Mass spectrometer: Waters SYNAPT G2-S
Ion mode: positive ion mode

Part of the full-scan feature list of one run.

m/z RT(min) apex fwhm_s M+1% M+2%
272.254 7.57 5.3e2 54 - -
349.182 7.57 4.4e2 31 - -
388.393 7.63 4.9e2 81 - -
59.053 7.63 4.0e2 33 - -
753.262 7.66 3.8e2 18 - -
139.995 7.69 8.0e2 102 - -
283.172 7.81 3.9e2 82 - -
752.257 7.85 9.9e2 58 - -
124.017 7.85 9.2e2 39 - -
141.131 7.85 8.6e2 15 - -
516.254 7.91 3.7e2 33 - -
98.968 7.94 5.2e3 109 - -
256.960 7.98 6.3e2 48 - -
204.117 8.03 5.1e5 9 9 1
85.020 8.03 4.9e4 9 4 -
145.042 8.03 3.5e4 9 6 -
144.095 8.03 6.0e3 9 9 -
60.073 8.03 3.3e3 9 - -
835.254 8.06 5.4e2 34 - -
240.222 8.10 7.0e2 31 - -
257.230 8.13 1.1e3 91 - -
127.115 8.13 6.2e2 45 - -
82.990 8.13 6.0e2 13 - -
203.217 8.16 6.6e3 76 13 -
99.084 8.16 2.0e3 111 - -
243.213 8.16 4.4e2 36 - -
239.219 8.19 2.9e3 108 - -
187.186 8.19 1.1e3 61 - -
164.121 8.19 7.3e2 41 - -
75.084 8.19 6.4e2 24 - -
244.129 8.19 4.0e2 42 - -
335.341 8.19 3.8e2 52 - -
402.412 8.19 3.8e2 97 - -
274.257 8.19 3.6e2 24 - -
129.131 8.25 1.7e4 85 9 -
72.073 8.25 4.0e3 58 - -
170.158 8.25 1.3e3 73 - -
213.202 8.25 1.2e3 41 17 -
113.100 8.25 6.0e2 26 - -
217.099 8.25 5.2e2 91 - -
199.186 8.25 4.8e2 24 - -
112.104 8.28 1.1e4 93 9 -
146.158 8.28 1.0e4 43 - -
227.218 8.28 9.8e3 85 16 -
84.073 8.28 2.0e3 145 11 -
980.311 8.28 1.8e3 26 - -
171.143 8.28 6.8e2 28 - -
761.250 8.28 5.9e2 24 - -
246.224 8.28 5.4e2 43 - -
158.158 8.28 5.2e2 28 - -
911.285 8.28 3.7e2 26 61 -
981.315 8.31 1.8e3 75 - -
139.043 8.31 1.7e3 22 - -
245.229 8.31 1.7e3 117 - -
121.032 8.31 1.3e3 33 - -
225.203 8.31 8.0e2 28 - -
836.263 8.31 7.5e2 50 44 -
70.057 8.31 5.1e2 9 - -
353.244 8.31 4.8e2 13 - -
1130.362 8.31 4.7e2 17 - -
906.290 8.35 3.2e3 88 85 -
1055.334 8.35 1.0e3 21 - -
215.218 8.35 9.4e2 85 - -
355.071 8.35 7.9e2 18 - -
1054.335 8.35 6.4e2 110 93 -
89.099 8.35 6.4e2 52 - -
110.088 8.35 4.6e2 16 - -
515.242 8.35 3.9e2 43 - -
832.267 8.38 4.3e3 129 - -
982.311 8.38 1.8e3 60 65 40
910.287 8.38 8.8e2 48 42 26
58.058 8.38 3.7e2 27 - -
281.047 8.41 7.6e2 20 - -
318.278 8.41 5.0e2 73 - -
320.293 8.41 4.5e2 43 - -
354.242 8.41 4.2e2 19 - -
1129.364 8.41 4.2e2 32 - -
784.945 8.41 4.1e2 15 - -
339.227 8.50 1.6e3 15 - -
693.198 8.50 6.3e2 35 38 -
186.052 8.50 5.3e2 26 - -
246.225 8.50 4.5e2 79 - -
356.070 8.50 3.7e2 37 - -
980.313 8.53 1.8e3 49 - -
1056.336 8.53 8.2e2 29 43 -
83.078 8.56 4.3e2 20 - -
341.018 8.56 4.1e2 41 - -
833.267 8.60 3.2e3 99 85 50
908.289 8.60 2.3e3 92 66 -
761.241 8.60 1.5e3 43 - -
429.093 8.60 4.1e2 54 - -
759.244 8.65 3.5e3 99 - -
224.122 8.65 5.4e2 54 - -
364.321 8.65 4.4e2 13 - -
271.199 8.65 4.2e2 37 - -
300.286 8.68 4.1e2 54 - -
1057.332 8.72 5.5e2 58 - -
325.210 8.72 4.5e2 22 - -
763.241 8.72 4.0e2 48 - -
413.270 8.75 4.7e2 16 - -
